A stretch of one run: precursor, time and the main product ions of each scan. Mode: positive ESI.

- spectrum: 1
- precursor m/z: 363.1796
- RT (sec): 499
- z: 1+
|m/z|intensity|
|-----|-----|
|107.0854|29|
|119.0854|27|
|157.1008|30|
|171.1166|27|
|285.1479|34|
|299.1634|27|
|303.1578|29|
|331.1525|29|
|345.1685|45|
|363.1782|100|

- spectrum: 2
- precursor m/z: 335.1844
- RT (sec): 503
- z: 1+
|m/z|intensity|
|-----|-----|
|107.0853|28|
|119.0854|28|
|157.1009|28|
|159.1165|26|
|171.1166|29|
|257.1536|32|
|289.1790|34|
|303.1584|30|
|317.1740|57|
|335.1836|100|

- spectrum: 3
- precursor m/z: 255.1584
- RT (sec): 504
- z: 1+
|m/z|intensity|
|-----|-----|
|95.0853|6|
|109.1010|17|
|135.0801|7|
|137.0958|7|
|139.0750|11|
|149.1322|13|
|151.1478|11|
|167.1427|8|
|195.1375|100|
|255.1589|9|

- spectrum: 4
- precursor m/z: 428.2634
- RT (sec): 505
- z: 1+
|m/z|intensity|
|-----|-----|
|83.0491|23|
|95.0490|27|
|95.0853|15|
|109.0646|22|
|123.0802|13|
|125.0594|12|
|137.0959|12|
|157.0857|16|
|165.0908|100|
|197.1167|51|

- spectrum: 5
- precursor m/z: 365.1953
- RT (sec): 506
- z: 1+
|m/z|intensity|
|-----|-----|
|107.0853|54|
|119.0855|49|
|135.0804|50|
|157.1010|53|
|287.1632|65|
|301.1795|47|
|305.1735|48|
|333.1684|51|
|347.1849|80|
|365.1956|100|

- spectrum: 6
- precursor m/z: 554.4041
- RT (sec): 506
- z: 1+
|m/z|intensity|
|-----|-----|
|95.0853|7|
|156.1017|11|
|238.1796|8|
|312.2160|11|
|444.3469|8|
|462.3568|8|
|500.3726|6|
|518.3829|16|
|536.3934|21|
|554.4044|100|

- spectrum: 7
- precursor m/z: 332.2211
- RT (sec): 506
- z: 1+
|m/z|intensity|
|-----|-----|
|85.0647|63|
|162.1272|6|
|205.1231|4|
|230.1539|9|
|248.1640|100|
|265.1425|4|
|283.1528|5|
|287.1639|4|
|314.2113|7|
|332.2211|86|

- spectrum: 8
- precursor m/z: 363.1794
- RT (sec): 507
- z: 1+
|m/z|intensity|
|-----|-----|
|115.0754|27|
|133.1011|25|
|143.0701|31|
|257.1528|25|
|285.1476|29|
|303.1583|26|
|331.1525|24|
|345.1685|34|
|345.2062|28|
|363.1780|100|

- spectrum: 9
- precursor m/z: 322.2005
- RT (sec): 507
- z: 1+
|m/z|intensity|
|-----|-----|
|119.0852|10|
|187.1115|9|
|227.1420|8|
|241.1584|8|
|259.1689|7|
|287.1632|100|
|302.7123|16|
|303.2137|9|
|305.1733|38|
|322.2013|18|

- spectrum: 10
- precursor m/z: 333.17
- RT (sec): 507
|m/z|intensity|
|-----|-----|
|157.1009|21|
|171.1169|17|
|241.0846|17|
|255.1369|18|
|273.1477|18|
|287.1635|20|
|301.1431|18|
|315.1579|34|
|315.1948|32|
|333.1671|100|

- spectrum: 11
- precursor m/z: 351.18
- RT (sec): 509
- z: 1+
|m/z|intensity|
|-----|-----|
|105.0695|47|
|119.0851|49|
|231.1376|49|
|235.1322|100|
|259.1324|66|
|273.1478|60|
|301.1424|57|
|319.1530|64|
|333.1688|54|
|351.1817|92|

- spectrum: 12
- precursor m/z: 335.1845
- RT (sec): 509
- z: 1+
|m/z|intensity|
|-----|-----|
|95.0854|23|
|107.0854|27|
|119.0855|25|
|133.1012|25|
|145.1006|26|
|257.1529|33|
|275.1638|23|
|303.1587|30|
|317.1743|42|
|335.1840|100|

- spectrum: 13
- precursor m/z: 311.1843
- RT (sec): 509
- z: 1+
|m/z|intensity|
|-----|-----|
|133.1008|48|
|149.0957|43|
|173.0957|66|
|177.0909|43|
|191.1062|62|
|209.1167|100|
|219.1017|57|
|233.1169|53|
|237.1110|97|
|279.1211|42|

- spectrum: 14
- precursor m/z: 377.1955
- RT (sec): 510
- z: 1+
|m/z|intensity|
|-----|-----|
|105.0698|24|
|119.0851|24|
|145.1013|26|
|149.0960|24|
|171.1164|25|
|211.1116|23|
|299.1632|29|
|345.1696|39|
|359.1847|34|
|377.1941|100|

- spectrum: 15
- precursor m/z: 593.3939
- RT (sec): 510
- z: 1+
|m/z|intensity|
|-----|-----|
|214.1587|34|
|228.1755|3|
|229.1820|13|
|256.2054|11|
|324.2674|4|
|461.3518|11|
|513.3843|3|
|531.3953|4|
|575.3843|6|
|593.3948|100|

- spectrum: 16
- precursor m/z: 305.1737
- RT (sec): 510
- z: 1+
|m/z|intensity|
|-----|-----|
|85.0648|43|
|113.0595|47|
|129.0179|45|
|245.1528|35|
|259.1684|39|
|286.1974|46|
|286.6992|58|
|287.1637|63|
|287.2005|33|
|305.1744|100|

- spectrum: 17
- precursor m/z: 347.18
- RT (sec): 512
|m/z|intensity|
|-----|-----|
|121.1008|19|
|145.1013|21|
|157.1011|20|
|159.1167|26|
|269.1533|21|
|283.1685|26|
|287.1636|23|
|301.1789|19|
|329.1740|31|
|347.1843|100|

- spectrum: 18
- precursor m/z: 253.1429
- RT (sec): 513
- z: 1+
|m/z|intensity|
|-----|-----|
|133.1010|24|
|135.1165|41|
|149.0961|17|
|161.0957|20|
|175.1113|31|
|179.1062|20|
|193.1218|29|
|221.1170|52|
|235.1313|18|
|253.1427|100|

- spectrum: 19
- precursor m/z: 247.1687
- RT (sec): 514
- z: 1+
|m/z|intensity|
|-----|-----|
|105.0698|33|
|109.0646|42|
|131.0854|42|
|145.1008|44|
|159.1165|59|
|187.1114|71|
|187.1477|51|
|229.1221|34|
|229.1576|41|
|247.1690|100|

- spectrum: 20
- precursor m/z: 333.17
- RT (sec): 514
|m/z|intensity|
|-----|-----|
|107.0853|34|
|109.0645|37|
|159.1165|32|
|213.1268|36|
|273.1129|37|
|273.1474|32|
|301.1427|34|
|315.1582|33|
|315.1947|53|
|333.1674|100|

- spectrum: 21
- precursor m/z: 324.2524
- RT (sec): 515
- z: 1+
|m/z|intensity|
|-----|-----|
|100.0755|100|
|124.1119|16|
|154.1225|21|
|172.1327|16|
|207.1741|17|
|288.2315|13|
|289.1791|18|
|306.2420|31|
|307.1892|14|
|324.2530|68|

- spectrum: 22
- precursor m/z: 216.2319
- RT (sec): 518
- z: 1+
|m/z|intensity|
|-----|-----|
|83.0855|14|
|97.1011|9|
|151.9378|3|
|198.2212|100|
|216.2322|8|

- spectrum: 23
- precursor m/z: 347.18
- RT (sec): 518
|m/z|intensity|
|-----|-----|
|85.0645|20|
|93.0697|20|
|157.1009|20|
|269.1530|29|
|283.1683|21|
|287.1269|23|
|287.1630|32|
|315.1583|20|
|329.1740|42|
|347.1841|100|

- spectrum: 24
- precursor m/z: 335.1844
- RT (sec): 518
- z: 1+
|m/z|intensity|
|-----|-----|
|97.0282|33|
|145.1009|24|
|205.1220|23|
|233.1166|61|
|257.1524|26|
|299.1998|27|
|303.1583|36|
|317.1740|32|
|317.2107|28|
|335.1841|100|

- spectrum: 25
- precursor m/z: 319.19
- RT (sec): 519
|m/z|intensity|
|-----|-----|
|157.1009|34|
|171.1166|33|
|199.1109|36|
|219.1740|39|
|259.1321|49|
|273.1832|37|
|287.1285|35|
|301.1426|36|
|301.1786|73|
|319.1898|100|

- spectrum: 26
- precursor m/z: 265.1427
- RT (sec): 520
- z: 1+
|m/z|intensity|
|-----|-----|
|123.0802|85|
|137.0595|71|
|138.1037|41|
|145.1007|41|
|159.1167|44|
|187.1114|42|
|205.1221|92|
|233.1165|66|
|247.1322|45|
|265.1428|100|

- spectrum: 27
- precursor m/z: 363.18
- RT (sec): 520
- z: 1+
|m/z|intensity|
|-----|-----|
|83.0491|31|
|107.0854|29|
|119.0855|24|
|145.1012|27|
|157.1012|27|
|271.1323|25|
|285.1480|30|
|331.1533|25|
|345.1685|33|
|363.1780|100|

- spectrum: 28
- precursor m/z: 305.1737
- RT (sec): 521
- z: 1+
|m/z|intensity|
|-----|-----|
|107.0854|28|
|145.1008|25|
|157.1008|25|
|159.1166|25|
|171.1163|28|
|245.1529|28|
|259.1684|30|
|286.1976|27|
|287.1636|52|
|305.1735|100|

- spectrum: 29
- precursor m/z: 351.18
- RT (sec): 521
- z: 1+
|m/z|intensity|
|-----|-----|
|81.0698|17|
|107.0853|22|
|145.1007|18|
|159.1165|19|
|171.1169|18|
|175.1118|17|
|235.1325|100|
|273.1478|24|
|333.2007|19|
|351.1779|31|

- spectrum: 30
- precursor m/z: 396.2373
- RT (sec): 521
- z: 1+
|m/z|intensity|
|-----|-----|
|83.0491|100|
|95.0490|47|
|95.0854|30|
|121.1010|35|
|123.0804|22|
|139.1114|36|
|165.0908|93|
|179.1425|33|
|378.2292|26|
|396.2344|21|

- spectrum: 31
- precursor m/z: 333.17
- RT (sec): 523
|m/z|intensity|
|-----|-----|
|107.0853|27|
|145.1006|26|
|159.1165|25|
|255.1376|27|
|259.9469|27|
|273.1480|25|
|301.1427|33|
|315.1578|34|
|315.1947|43|
|333.1674|100|

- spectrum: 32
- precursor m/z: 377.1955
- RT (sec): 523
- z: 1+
|m/z|intensity|
|-----|-----|
|81.0698|24|
|107.0854|35|
|109.0646|27|
|119.0855|29|
|157.1010|27|
|257.1531|26|
|299.1633|39|
|345.1686|42|
|359.1850|35|
|377.1933|100|

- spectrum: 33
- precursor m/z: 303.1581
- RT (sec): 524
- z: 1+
|m/z|intensity|
|-----|-----|
|145.1010|16|
|157.1010|13|
|201.0910|13|
|225.1269|14|
|243.1372|26|
|245.1165|38|
|257.1529|16|
|285.1478|21|
|285.1841|17|
|303.1577|100|

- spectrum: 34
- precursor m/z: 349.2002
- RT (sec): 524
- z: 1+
|m/z|intensity|
|-----|-----|
|107.0854|41|
|135.0803|46|
|145.1008|39|
|159.1166|45|
|201.1266|37|
|271.1678|37|
|285.1844|50|
|313.1788|40|
|331.1895|86|
|349.2002|100|

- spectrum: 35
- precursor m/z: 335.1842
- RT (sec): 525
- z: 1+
|m/z|intensity|
|-----|-----|
|107.0852|42|
|133.1009|39|
|159.1164|37|
|173.0961|37|
|215.1068|39|
|257.1530|44|
|275.1634|43|
|303.1583|59|
|317.1739|70|
|335.1834|100|

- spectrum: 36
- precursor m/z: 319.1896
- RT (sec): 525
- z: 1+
|m/z|intensity|
|-----|-----|
|107.0853|32|
|145.1006|34|
|157.1006|34|
|171.1164|32|
|227.1427|30|
|259.1316|35|
|273.1842|37|
|287.1634|44|
|301.1783|62|
|319.1895|100|

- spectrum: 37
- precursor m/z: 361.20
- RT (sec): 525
|m/z|intensity|
|-----|-----|
|107.0852|30|
|133.1004|24|
|145.1007|24|
|157.1013|28|
|283.1684|27|
|315.1949|24|
|329.1735|25|
|343.1528|28|
|343.1900|42|
|361.1994|100|

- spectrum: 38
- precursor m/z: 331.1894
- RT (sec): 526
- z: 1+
|m/z|intensity|
|-----|-----|
|105.0695|17|
|107.0854|21|
|119.0854|23|
|135.0802|20|
|157.1008|18|
|183.1168|17|
|271.1679|20|
|285.1839|27|
|313.1785|39|
|331.1891|100|

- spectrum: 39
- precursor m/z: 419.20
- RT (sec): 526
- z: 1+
|m/z|intensity|
|-----|-----|
|93.0698|23|
|105.0696|23|
|107.0853|33|
|119.0855|23|
|121.1011|25|
|133.1010|25|
|135.0802|28|
|157.1009|30|
|161.0959|22|
|419.2051|100|

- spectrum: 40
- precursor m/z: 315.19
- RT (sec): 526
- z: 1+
|m/z|intensity|
|-----|-----|
|81.0698|21|
|95.0853|19|
|133.1011|20|
|135.0804|25|
|183.1161|19|
|205.1216|23|
|241.1230|21|
|297.1476|27|
|297.1842|35|
|315.1947|100|

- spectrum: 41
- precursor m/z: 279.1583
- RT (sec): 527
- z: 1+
|m/z|intensity|
|-----|-----|
|119.0853|20|
|159.1167|29|
|173.0958|21|
|173.1321|28|
|187.1114|26|
|201.1268|27|
|219.1376|100|
|247.1325|29|
|261.1478|27|
|279.1592|70|

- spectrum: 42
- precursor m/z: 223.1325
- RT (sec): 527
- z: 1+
|m/z|intensity|
|-----|-----|
|107.0853|8|
|121.1008|9|
|135.0801|8|
|145.1010|11|
|149.0959|23|
|163.1114|24|
|173.0957|8|
|191.1062|100|
|205.1218|7|
|223.1321|54|

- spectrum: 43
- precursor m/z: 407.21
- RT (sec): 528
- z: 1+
|m/z|intensity|
|-----|-----|
|93.0697|38|
|95.0489|40|
|105.0696|38|
|107.0853|40|
|119.0854|52|
|145.1007|47|
|147.0802|36|
|157.1011|36|
|171.1163|38|
|407.2047|100|

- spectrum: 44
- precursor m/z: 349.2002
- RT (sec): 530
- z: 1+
|m/z|intensity|
|-----|-----|
|107.0853|34|
|119.0855|33|
|211.1485|35|
|219.1012|37|
|229.1227|38|
|257.1534|58|
|271.1689|35|
|285.1843|46|
|331.1898|64|
|349.2003|100|

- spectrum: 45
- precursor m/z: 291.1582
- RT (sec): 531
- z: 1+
|m/z|intensity|
|-----|-----|
|99.0803|46|
|151.0751|27|
|157.1011|30|
|161.0596|41|
|193.0856|75|
|231.1373|50|
|259.1316|26|
|273.1483|28|
|273.1849|39|
|291.1580|100|

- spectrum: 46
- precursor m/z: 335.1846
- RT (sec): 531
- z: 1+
|m/z|intensity|
|-----|-----|
|107.0854|37|
|119.0854|41|
|157.1010|35|
|173.0959|32|
|201.1265|32|
|257.1532|47|
|289.1790|36|
|303.1580|46|
|317.1738|47|
|335.1833|100|

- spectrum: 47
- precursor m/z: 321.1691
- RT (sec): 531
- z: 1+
|m/z|intensity|
|-----|-----|
|107.0853|47|
|159.1168|44|
|229.1222|46|
|261.1483|47|
|289.1425|49|
|302.2105|76|
|302.7122|77|
|303.1583|59|
|303.1958|51|
|321.1677|100|

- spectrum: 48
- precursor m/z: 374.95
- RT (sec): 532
|m/z|intensity|
|-----|-----|
|220.9833|25|
|222.9813|26|
|301.8990|100|
|374.9526|7|

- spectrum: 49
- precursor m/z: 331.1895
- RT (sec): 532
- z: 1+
|m/z|intensity|
|-----|-----|
|109.1011|24|
|159.0805|18|
|171.1164|17|
|183.1170|16|
|185.0960|17|
|211.1111|19|
|271.1692|21|
|285.1841|21|
|313.1791|46|
|331.1891|100|

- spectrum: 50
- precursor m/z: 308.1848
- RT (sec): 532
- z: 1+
|m/z|intensity|
|-----|-----|
|99.0803|28|
|151.0749|13|
|161.0596|26|
|171.1164|9|
|193.0856|90|
|201.1270|11|
|273.1481|17|
|273.1842|12|
|291.1584|100|
|308.1870|12|

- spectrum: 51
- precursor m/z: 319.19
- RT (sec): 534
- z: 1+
|m/z|intensity|
|-----|-----|
|107.0853|26|
|157.1009|29|
|199.1109|27|
|259.1319|27|
|259.1693|26|
|273.1844|35|
|287.1273|27|
|287.1636|35|
|301.1786|47|
|319.1893|100|

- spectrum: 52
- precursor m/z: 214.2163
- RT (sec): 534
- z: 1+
|m/z|intensity|
|-----|-----|
|81.0699|15|
|83.0855|7|
|95.0854|20|
|97.1010|6|
|109.1010|10|
|123.1165|4|
|141.0002|5|
|149.9402|3|
|196.2057|5|
|214.2162|100|

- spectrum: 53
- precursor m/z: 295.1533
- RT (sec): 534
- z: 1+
|m/z|intensity|
|-----|-----|
|175.1115|21|
|189.1271|34|
|193.1219|18|
|203.1062|26|
|217.1223|42|
|235.1324|74|
|249.1479|100|
|263.1271|76|
|277.1429|23|
|295.1529|39|

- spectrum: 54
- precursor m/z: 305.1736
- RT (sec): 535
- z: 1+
|m/z|intensity|
|-----|-----|
|107.0854|26|
|109.0647|49|
|157.1009|27|
|159.1165|25|
|163.0752|36|
|245.1167|30|
|245.1531|37|
|259.1686|28|
|287.1636|53|
|305.1735|100|

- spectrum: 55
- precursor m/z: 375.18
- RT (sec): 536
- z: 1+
|m/z|intensity|
|-----|-----|
|107.0854|24|
|119.0852|16|
|159.1165|16|
|255.1370|18|
|297.1473|22|
|315.1583|16|
|343.1532|20|
|357.1706|18|
|357.2051|19|
|375.1778|100|

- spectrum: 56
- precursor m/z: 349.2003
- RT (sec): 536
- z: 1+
|m/z|intensity|
|-----|-----|
|107.0855|30|
|119.0854|32|
|121.1010|31|
|145.1008|29|
|157.1010|29|
|271.1339|29|
|271.1682|33|
|317.1742|29|
|331.1899|48|
|349.1999|100|

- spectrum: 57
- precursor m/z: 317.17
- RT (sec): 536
|m/z|intensity|
|-----|-----|
|81.0699|18|
|105.0697|18|
|183.1161|18|
|197.1317|21|
|243.1375|18|
|257.1516|19|
|271.1685|27|
|285.1481|18|
|299.1635|38|
|317.1737|100|

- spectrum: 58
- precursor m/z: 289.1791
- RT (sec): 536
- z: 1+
|m/z|intensity|
|-----|-----|
|145.1009|19|
|149.0598|21|
|151.0752|21|
|159.1169|19|
|187.1116|24|
|229.1221|23|
|229.1586|21|
|243.1743|18|
|271.1688|48|
|289.1789|100|

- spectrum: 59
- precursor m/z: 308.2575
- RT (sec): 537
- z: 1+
|m/z|intensity|
|-----|-----|
|84.0807|45|
|93.0696|2|
|138.1275|3|
|182.1537|20|
|245.1536|3|
|273.1482|4|
|276.1251|3|
|290.2469|10|
|291.1577|6|
|308.2574|100|

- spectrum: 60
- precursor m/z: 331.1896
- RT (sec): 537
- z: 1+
|m/z|intensity|
|-----|-----|
|95.0854|18|
|105.0698|28|
|107.0855|19|
|119.0855|17|
|133.1006|22|
|145.1005|19|
|271.1689|20|
|285.1841|29|
|313.1787|39|
|331.1890|100|

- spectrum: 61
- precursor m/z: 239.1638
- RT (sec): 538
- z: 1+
|m/z|intensity|
|-----|-----|
|85.0648|34|
|109.0647|20|
|119.0853|8|
|137.0959|38|
|151.0751|17|
|165.0909|6|
|179.1063|22|
|193.1220|41|
|221.1533|38|
|239.1637|100|

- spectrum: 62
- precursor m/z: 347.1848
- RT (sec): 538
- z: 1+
|m/z|intensity|
|-----|-----|
|107.0856|23|
|157.1010|22|
|171.1171|22|
|213.1272|22|
|287.1635|23|
|301.1786|24|
|311.1622|26|
|315.1585|23|
|329.1740|42|
|347.1841|100|

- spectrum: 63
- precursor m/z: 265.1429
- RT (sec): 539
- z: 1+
|m/z|intensity|
|-----|-----|
|135.0802|59|
|145.1012|67|
|159.1166|61|
|173.0961|59|
|187.1116|82|
|205.1221|100|
|233.1169|70|
|247.1314|62|
|247.1689|67|
|265.1434|94|

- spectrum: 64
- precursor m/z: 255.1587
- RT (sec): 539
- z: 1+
|m/z|intensity|
|-----|-----|
|101.0596|100|
|107.0854|62|
|109.1011|43|
|121.0646|60|
|135.0802|34|
|139.0752|41|
|167.0703|42|
|181.0858|49|
|195.1373|34|
|223.1325|32|

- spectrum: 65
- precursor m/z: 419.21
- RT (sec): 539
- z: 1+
|m/z|intensity|
|-----|-----|
|81.0698|24|
|93.0698|31|
|95.0856|27|
|105.0698|26|
|107.0854|34|
|109.0649|35|
|119.0853|26|
|133.1011|26|
|149.0960|43|
|419.2065|100|

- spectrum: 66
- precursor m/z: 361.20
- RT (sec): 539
|m/z|intensity|
|-----|-----|
|93.0697|26|
|133.1008|27|
|145.1011|23|
|171.1165|28|
|173.0957|24|
|269.1524|21|
|283.1687|33|
|329.1741|30|
|343.1896|39|
|361.1993|100|

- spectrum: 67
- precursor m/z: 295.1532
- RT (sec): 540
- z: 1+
|m/z|intensity|
|-----|-----|
|81.0699|65|
|107.0854|64|
|115.0755|69|
|143.0702|64|
|175.1118|73|
|203.1065|82|
|217.1226|78|
|235.1323|70|
|263.1266|61|
|295.1526|100|

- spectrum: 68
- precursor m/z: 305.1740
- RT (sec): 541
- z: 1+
|m/z|intensity|
|-----|-----|
|107.0854|21|
|119.0853|20|
|157.1010|25|
|171.1165|23|
|185.0962|20|
|245.1167|21|
|245.1529|23|
|259.1680|27|
|287.1635|51|
|305.1736|100|

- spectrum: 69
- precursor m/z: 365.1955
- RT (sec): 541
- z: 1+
|m/z|intensity|
|-----|-----|
|107.0851|39|
|119.0852|36|
|133.1008|46|
|145.1008|40|
|157.1005|37|
|171.1167|42|
|287.1637|40|
|333.1684|49|
|347.1845|40|
|365.1951|100|

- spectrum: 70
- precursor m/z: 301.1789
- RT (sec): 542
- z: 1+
|m/z|intensity|
|-----|-----|
|107.0854|17|
|121.1009|18|
|131.0852|13|
|135.0803|17|
|149.0957|21|
|167.1063|18|
|177.0908|24|
|237.1636|14|
|283.1685|45|
|301.1790|100|

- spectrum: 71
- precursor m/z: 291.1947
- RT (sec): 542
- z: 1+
|m/z|intensity|
|-----|-----|
|133.1010|11|
|171.1166|11|
|175.1115|14|
|203.1429|12|
|213.1633|11|
|229.1584|16|
|231.1739|30|
|255.1739|16|
|273.1842|100|
|291.1945|44|

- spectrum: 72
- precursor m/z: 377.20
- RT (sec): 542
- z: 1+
|m/z|intensity|
|-----|-----|
|95.0488|70|
|119.0853|81|
|133.1011|70|
|171.1161|68|
|239.1425|67|
|285.1484|68|
|299.1635|85|
|317.1745|67|
|345.1689|100|
|359.1845|96|

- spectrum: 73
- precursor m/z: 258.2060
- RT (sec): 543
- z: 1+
|m/z|intensity|
|-----|-----|
|81.0699|9|
|83.0855|7|
|95.0854|8|
|107.0854|8|
|163.1479|22|
|173.1322|9|
|180.1744|23|
|181.1583|10|
|208.1693|6|
|226.1799|100|

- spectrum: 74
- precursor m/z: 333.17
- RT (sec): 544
|m/z|intensity|
|-----|-----|
|95.0490|33|
|107.0852|25|
|119.0854|24|
|213.1274|23|
|255.1372|24|
|273.1477|24|
|301.1432|24|
|315.1580|35|
|315.1946|33|
|333.1673|100|

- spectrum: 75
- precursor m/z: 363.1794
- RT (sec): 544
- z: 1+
|m/z|intensity|
|-----|-----|
|105.0700|23|
|107.0852|21|
|119.0854|22|
|157.1010|23|
|215.1067|21|
|271.1325|21|
|313.1786|21|
|331.1521|31|
|331.1903|29|
|363.1772|100|

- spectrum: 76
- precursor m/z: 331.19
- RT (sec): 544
|m/z|intensity|
|-----|-----|
|83.0491|18|
|107.0854|16|
|119.0853|20|
|157.1012|16|
|171.1166|43|
|253.1590|14|
|271.1689|27|
|285.1841|23|
|313.1789|40|
|331.1893|100|

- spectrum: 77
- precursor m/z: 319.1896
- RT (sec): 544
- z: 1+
|m/z|intensity|
|-----|-----|
|107.0853|33|
|119.0855|27|
|157.1011|27|
|159.1170|27|
|171.1167|26|
|199.1116|27|
|259.1317|33|
|273.1842|33|
|301.1787|52|
|319.1890|100|

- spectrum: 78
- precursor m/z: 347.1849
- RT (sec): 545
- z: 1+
|m/z|intensity|
|-----|-----|
|159.1169|27|
|171.1167|23|
|183.1164|29|
|199.1115|21|
|255.1738|39|
|283.1687|31|
|301.1788|35|
|315.1581|27|
|329.1737|28|
|347.1841|100|

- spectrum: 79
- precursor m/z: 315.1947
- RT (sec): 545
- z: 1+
|m/z|intensity|
|-----|-----|
|119.0854|5|
|145.1011|5|
|159.1165|5|
|187.1118|4|
|241.0968|100|
|251.1787|4|
|265.1431|4|
|283.1070|36|
|297.1838|23|
|315.1945|22|

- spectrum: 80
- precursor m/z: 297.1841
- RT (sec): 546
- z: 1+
|m/z|intensity|
|-----|-----|
|119.0855|26|
|145.1010|36|
|159.1167|41|
|163.1116|33|
|191.1063|27|
|201.1634|23|
|205.1221|31|
|247.1689|100|
|265.1432|24|
|297.1838|41|

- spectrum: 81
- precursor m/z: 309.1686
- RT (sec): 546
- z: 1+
|m/z|intensity|
|-----|-----|
|109.1010|23|
|119.0853|29|
|157.1014|22|
|189.1269|24|
|217.1224|30|
|231.1379|33|
|249.1478|26|
|277.1425|36|
|291.1584|72|
|309.1688|100|

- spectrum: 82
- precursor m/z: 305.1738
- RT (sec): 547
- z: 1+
|m/z|intensity|
|-----|-----|
|107.0854|27|
|125.0961|25|
|153.0910|29|
|157.1011|24|
|163.0753|60|
|195.1011|48|
|245.1529|28|
|259.1690|25|
|287.1637|68|
|305.1738|100|

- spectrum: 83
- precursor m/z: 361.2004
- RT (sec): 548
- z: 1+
|m/z|intensity|
|-----|-----|
|107.0853|27|
|119.0855|27|
|133.1012|27|
|145.1014|26|
|171.1165|28|
|283.1683|45|
|301.1431|32|
|329.1745|50|
|343.1896|45|
|361.1996|100|

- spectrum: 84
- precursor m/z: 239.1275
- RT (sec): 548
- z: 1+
|m/z|intensity|
|-----|-----|
|105.0696|10|
|115.0389|18|
|119.0855|16|
|147.0799|14|
|161.0957|11|
|165.0909|100|
|179.1066|25|
|207.1012|26|
|207.1375|14|
|239.1277|21|

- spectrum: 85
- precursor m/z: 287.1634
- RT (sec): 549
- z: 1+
|m/z|intensity|
|-----|-----|
|83.0491|19|
|107.0856|18|
|149.0594|30|
|167.1068|18|
|171.1163|17|
|227.1066|18|
|227.1426|23|
|245.1530|16|
|269.1533|39|
|287.1632|100|

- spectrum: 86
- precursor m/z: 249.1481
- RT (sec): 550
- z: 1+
|m/z|intensity|
|-----|-----|
|119.0854|30|
|161.0959|38|
|171.1166|48|
|175.1116|41|
|189.0908|40|
|189.1272|100|
|217.1221|80|
|231.1376|33|
|231.1778|33|
|249.1483|84|

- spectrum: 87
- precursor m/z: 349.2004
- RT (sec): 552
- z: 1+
|m/z|intensity|
|-----|-----|
|107.0854|54|
|119.0854|41|
|121.1009|34|
|133.1010|38|
|145.1010|40|
|157.1010|33|
|203.1063|34|
|271.1689|43|
|331.1894|58|
|349.1997|100|

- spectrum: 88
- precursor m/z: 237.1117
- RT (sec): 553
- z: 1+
|m/z|intensity|
|-----|-----|
|111.0438|22|
|153.0545|21|
|163.1114|17|
|177.1270|22|
|181.1219|12|
|191.1063|21|
|195.1012|68|
|205.1220|34|
|209.1169|100|
|237.1100|16|

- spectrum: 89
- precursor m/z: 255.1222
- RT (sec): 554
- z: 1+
|m/z|intensity|
|-----|-----|
|95.0855|16|
|107.0854|18|
|109.1009|15|
|121.1012|16|
|153.0545|27|
|191.1067|20|
|195.1012|22|
|195.1370|15|
|209.1166|100|
|237.1110|37|

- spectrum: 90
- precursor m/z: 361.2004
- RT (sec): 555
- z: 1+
|m/z|intensity|
|-----|-----|
|95.0854|22|
|107.0856|21|
|157.1012|28|
|159.1166|21|
|283.1679|29|
|301.1425|23|
|301.1734|24|
|329.1739|40|
|343.1897|36|
|361.1994|100|

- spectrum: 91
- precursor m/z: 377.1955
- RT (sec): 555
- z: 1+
|m/z|intensity|
|-----|-----|
|93.0698|35|
|107.0852|42|
|109.1011|38|
|187.1118|36|
|285.1480|37|
|299.1636|49|
|327.1581|35|
|345.1698|48|
|345.2012|35|
|377.1984|100|

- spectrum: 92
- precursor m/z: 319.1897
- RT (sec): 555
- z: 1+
|m/z|intensity|
|-----|-----|
|105.0696|20|
|119.0853|20|
|171.1168|20|
|259.1328|25|
|259.1685|21|
|273.1844|30|
|287.1641|30|
|301.1427|20|
|301.1789|52|
|319.1891|100|

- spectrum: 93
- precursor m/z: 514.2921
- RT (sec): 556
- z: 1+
|m/z|intensity|
|-----|-----|
|86.0964|12|
|93.0698|7|
|112.1120|72|
|124.9997|7|
|184.0731|100|
|398.3052|26|
|416.3145|9|
|478.2697|7|
|496.2819|57|
|514.2951|29|

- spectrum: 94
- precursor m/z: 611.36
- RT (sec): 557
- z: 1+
|m/z|intensity|
|-----|-----|
|214.1587|6|
|513.3853|12|
|575.3840|100|
|611.3535|46|

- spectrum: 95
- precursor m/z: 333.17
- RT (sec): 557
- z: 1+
|m/z|intensity|
|-----|-----|
|107.0855|27|
|109.0646|21|
|119.0854|24|
|145.1009|24|
|213.1269|22|
|273.1478|28|
|301.1427|27|
|315.1578|25|
|315.1946|42|
|333.1671|100|

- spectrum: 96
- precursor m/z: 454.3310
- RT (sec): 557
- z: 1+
|m/z|intensity|
|-----|-----|
|93.0697|100|
|107.0854|79|
|119.0853|92|
|121.1010|93|
|133.1010|90|
|147.0801|95|
|159.1165|78|
|187.1480|80|
|405.1883|83|
|436.3211|83|

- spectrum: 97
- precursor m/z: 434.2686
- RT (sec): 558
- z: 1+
|m/z|intensity|
|-----|-----|
|85.0647|12|
|95.0858|10|
|105.0701|11|
|107.0857|11|
|109.1015|12|
|121.1016|11|
|145.1010|12|
|399.2177|13|
|417.2289|10|
|434.2708|100|

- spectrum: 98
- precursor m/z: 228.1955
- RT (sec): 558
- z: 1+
|m/z|intensity|
|-----|-----|
|81.0699|40|
|83.0855|39|
|95.0854|100|
|97.1011|30|
|109.1011|65|
|119.0854|19|
|133.1010|24|
|175.1479|79|
|193.1584|33|
|228.1957|14|

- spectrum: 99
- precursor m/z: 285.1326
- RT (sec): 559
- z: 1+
|m/z|intensity|
|-----|-----|
|83.0491|20|
|95.0852|11|
|101.0595|13|
|107.0490|100|
|119.0851|9|
|175.1114|11|
|183.1171|9|
|197.1326|10|
|225.1279|12|
|267.1213|73|

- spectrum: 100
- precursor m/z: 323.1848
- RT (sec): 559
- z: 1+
|m/z|intensity|
|-----|-----|
|93.0697|10|
|95.0854|19|
|97.0647|28|
|113.0959|55|
|155.1065|100|
|163.1115|13|
|231.1379|9|
|259.1314|10|
|291.1583|11|
|323.1852|16|
